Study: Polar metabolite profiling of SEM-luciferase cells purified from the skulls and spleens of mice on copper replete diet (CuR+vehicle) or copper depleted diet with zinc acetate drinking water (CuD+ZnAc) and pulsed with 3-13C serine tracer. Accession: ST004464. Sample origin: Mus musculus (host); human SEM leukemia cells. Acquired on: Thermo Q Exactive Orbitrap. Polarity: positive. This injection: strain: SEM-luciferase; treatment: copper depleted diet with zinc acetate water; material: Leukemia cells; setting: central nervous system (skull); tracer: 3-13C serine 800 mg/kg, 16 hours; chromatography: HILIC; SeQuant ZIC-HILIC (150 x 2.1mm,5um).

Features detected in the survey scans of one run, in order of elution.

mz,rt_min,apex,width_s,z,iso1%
486.975,2.86,4.8e5,28,-,-
114.127,2.86,4.5e5,15,-,-
456.891,2.86,3.7e5,24,-,-
205.124,2.86,3.4e5,23,-,-
188.091,2.86,2.9e5,11,-,-
368.297,2.86,2.7e5,39,-,-
748.582,2.86,2.6e5,45,-,-
822.604,2.86,2.6e5,14,-,-
740.431,2.86,2.6e5,7,-,-
726.505,2.86,2.5e5,6,-,-
820.589,2.86,2.4e5,15,-,-
87.734,2.86,1.9e5,14,-,-
97.076,2.88,1.1e6,5,-,-
140.081,2.88,9.1e5,8,-,-
137.082,2.88,8.1e5,10,-,-
261.123,2.88,6.1e5,24,-,-
136.086,2.88,5.2e5,18,-,-
154.097,2.88,5.0e5,19,-,-
166.097,2.88,4.9e5,21,-,-
239.135,2.88,4.5e5,24,-,-
163.097,2.88,4.3e5,19,-,-
110.071,2.88,3.7e5,13,-,-
179.092,2.88,3.5e5,21,-,-
167.092,2.88,3.0e5,10,-,-
227.099,2.88,3.0e5,28,-,-
114.066,2.88,2.9e5,17,-,-
152.081,2.88,2.8e5,13,-,-
190.107,2.88,2.6e5,38,-,-
506.224,2.88,2.6e5,38,-,-
275.102,2.88,2.4e5,13,-,-
191.091,2.88,2.4e5,10,-,-
193.001,2.88,2.3e5,31,-,-
478.923,2.90,1.3e6,25,-,-
160.132,2.90,1.0e6,13,-,-
209.100,2.90,9.5e5,23,-,-
231.079,2.90,7.3e5,15,-,-
85.028,2.90,5.9e5,9,-,-
121.039,2.90,4.3e5,22,-,-
350.310,2.90,3.1e5,64,-,-
112.075,2.90,2.5e5,32,-,-
438.195,2.90,2.0e5,10,-,-
498.849,2.92,7.1e5,18,-,-
816.613,2.92,4.2e5,26,-,-
144.101,2.92,4.1e5,14,-,-
884.833,2.92,3.1e5,10,-,-
814.656,2.92,2.8e5,36,-,-
232.114,2.92,2.2e5,15,-,-
232.165,2.93,5.8e5,15,-,-
523.921,2.93,4.2e5,15,-,-
294.106,2.93,3.0e5,56,-,-
102.091,2.93,2.7e5,21,-,-
469.878,2.93,2.7e5,14,-,-
621.406,2.93,2.1e5,54,-,-
85.028,2.95,7.7e5,10,-,-
233.147,2.95,7.4e5,15,-,-
852.859,2.95,3.9e5,13,-,-
71.049,2.95,3.0e5,5,-,-
472.310,2.95,2.7e5,7,-,-
158.117,2.95,2.6e5,39,-,-
702.504,2.95,1.9e5,37,-,-
421.311,2.95,1.8e5,11,-,-
202.179,2.97,1.0e6,18,-,-
258.072,2.97,3.8e5,34,-,-
412.914,2.97,3.5e5,40,-,-
428.926,2.97,3.4e5,16,-,-
313.131,2.97,3.3e5,86,-,-
570.423,2.97,3.1e5,62,-,-
863.602,2.97,2.1e5,13,-,-
450.942,2.97,2.1e5,17,-,-
173.080,2.99,6.4e5,14,-,-
750.375,2.99,6.0e5,19,1,48
242.095,2.99,5.1e5,22,-,-
217.101,2.99,2.7e5,10,-,-
533.353,2.99,2.1e5,7,-,-
445.702,2.99,2.0e5,10,-,-
811.635,2.99,1.8e5,8,-,-
90.176,2.99,1.6e5,9,-,-
445.919,3.01,1.0e6,34,-,-
147.076,3.01,7.6e5,17,-,-
411.922,3.01,5.0e5,25,-,-
232.246,3.01,3.8e5,14,-,-
247.160,3.01,2.4e5,11,-,-
111.493,3.01,2.4e5,30,-,-
117.102,3.01,1.8e5,15,-,-
442.011,3.03,6.6e5,30,-,-
449.955,3.03,3.9e5,18,-,-
752.485,3.03,3.6e5,46,-,-
297.231,3.03,2.2e5,6,-,-
213.085,3.03,2.1e5,38,-,-
240.097,3.05,1.1e6,13,-,-
267.076,3.05,2.5e5,55,-,-
139.086,3.05,2.2e5,10,-,-
336.296,3.05,1.7e5,5,-,-
716.525,3.05,1.6e5,15,-,-
842.923,3.07,7.7e5,30,-,-
420.933,3.07,7.4e5,50,-,-
139.050,3.07,3.2e5,22,-,-
446.209,3.07,1.9e5,24,-,-
728.525,3.07,1.8e5,36,-,-
301.193,3.07,1.7e5,6,-,-
449.943,3.09,7.7e5,33,-,-
380.148,3.09,7.7e5,37,-,-
305.145,3.09,4.5e5,18,-,-
349.167,3.09,2.9e5,21,-,-
435.913,3.09,2.9e5,48,-,-
136.086,3.09,2.8e5,8,-,-
427.364,3.09,2.7e5,16,-,-
72.049,3.09,2.1e5,71,-,-
71.939,3.11,6.5e5,67,-,-
71.938,3.11,4.6e5,77,-,-
253.185,3.11,4.4e5,15,-,-
146.117,3.11,2.9e5,56,-,-
269.203,3.11,2.8e5,14,-,-
72.050,3.11,2.8e5,62,-,-
144.065,3.11,2.3e5,13,-,-
751.513,3.11,2.2e5,19,-,-
200.127,3.11,1.7e5,9,-,-
168.065,3.13,2.7e5,26,-,-
136.021,3.13,2.5e5,24,-,-
832.874,3.13,1.9e5,19,-,-
191.142,3.13,1.5e5,10,-,-
197.128,3.14,1.1e6,16,-,-
830.876,3.14,5.2e5,36,-,-
264.071,3.14,2.1e5,9,-,-
468.360,3.14,2.0e5,52,-,-
461.180,3.14,1.8e5,5,-,-
372.291,3.14,1.8e5,18,-,-
203.102,3.16,2.4e5,14,-,-
869.915,3.16,1.7e5,65,-,-
343.279,3.16,1.6e5,25,-,-
814.656,3.16,1.4e5,17,-,-
445.927,3.18,6.3e5,21,-,-
605.322,3.18,1.6e5,13,-,-
709.457,3.18,1.5e5,11,-,-
253.098,3.20,1.2e6,171,-,-
270.095,3.20,5.3e5,142,-,-
843.917,3.20,5.2e5,29,1,29
436.907,3.20,3.1e5,40,-,-
208.168,3.20,2.1e5,79,-,-
90.066,3.20,2.0e5,32,-,-
781.525,3.20,1.5e5,6,-,-
136.111,3.20,1.4e5,17,-,-
396.177,3.22,2.7e5,46,-,-
304.288,3.22,2.5e5,52,-,-
517.271,3.22,2.1e5,7,-,-
271.087,3.22,1.8e5,9,-,-
324.275,3.22,1.8e5,23,-,-
241.088,3.22,1.7e5,14,-,-
173.132,3.22,1.5e5,7,-,-
220.129,3.22,1.3e5,7,-,-
163.075,3.24,1.9e5,40,-,-
776.526,3.24,1.4e5,6,-,-
748.546,3.24,1.3e5,11,-,-
113.070,3.26,8.8e5,17,-,-
95.060,3.26,1.5e5,14,-,-
393.189,3.28,2.1e5,14,-,-
371.208,3.28,1.9e5,28,-,-
736.542,3.28,1.5e5,22,-,-
648.224,3.28,1.5e5,7,-,-
98.071,3.30,8.4e5,8,-,-
234.144,3.30,1.6e5,9,-,-
172.096,3.30,1.5e5,14,-,-
245.188,3.32,2.6e5,37,-,-
198.086,3.32,2.5e5,46,-,-
150.127,3.32,1.4e5,10,-,-
132.065,3.32,1.2e5,8,-,-
131.033,3.34,4.1e5,13,-,-
127.086,3.34,3.8e5,22,-,-
280.153,3.34,2.3e5,41,-,-
75.055,3.34,2.0e5,54,-,-
506.224,3.34,2.0e5,31,-,-
215.136,3.35,3.6e5,54,-,-
230.170,3.35,2.1e5,53,-,-
267.188,3.35,2.0e5,97,-,-
220.106,3.35,1.8e5,13,-,-
257.107,3.35,1.7e5,15,-,-
239.123,3.35,1.6e5,18,-,-
384.291,3.35,1.3e5,8,-,-
220.126,3.37,1.9e5,20,-,-
176.091,3.37,1.5e5,10,-,-
831.879,3.39,1.3e5,8,-,-
403.096,3.41,2.0e5,30,-,-
402.983,3.41,1.6e5,17,-,-
264.071,3.41,1.4e5,9,-,-
191.142,3.41,1.3e5,18,-,-
771.539,3.41,1.3e5,14,-,-
220.103,3.43,2.1e5,17,-,-
658.475,3.43,1.4e5,23,-,-
124.039,3.43,1.2e5,11,-,-
163.147,3.43,1.1e5,10,-,-
184.096,3.45,5.8e5,50,-,-
230.134,3.45,1.7e5,13,-,-
561.297,3.45,1.5e5,9,-,-
142.122,3.45,1.4e5,16,-,-
414.029,3.45,1.4e5,8,-,-
173.132,3.45,1.4e5,7,-,-
270.053,3.47,2.7e5,31,-,-
533.354,3.47,1.7e5,44,-,-
179.063,3.47,1.6e5,9,-,-
285.196,3.47,1.4e5,8,-,-
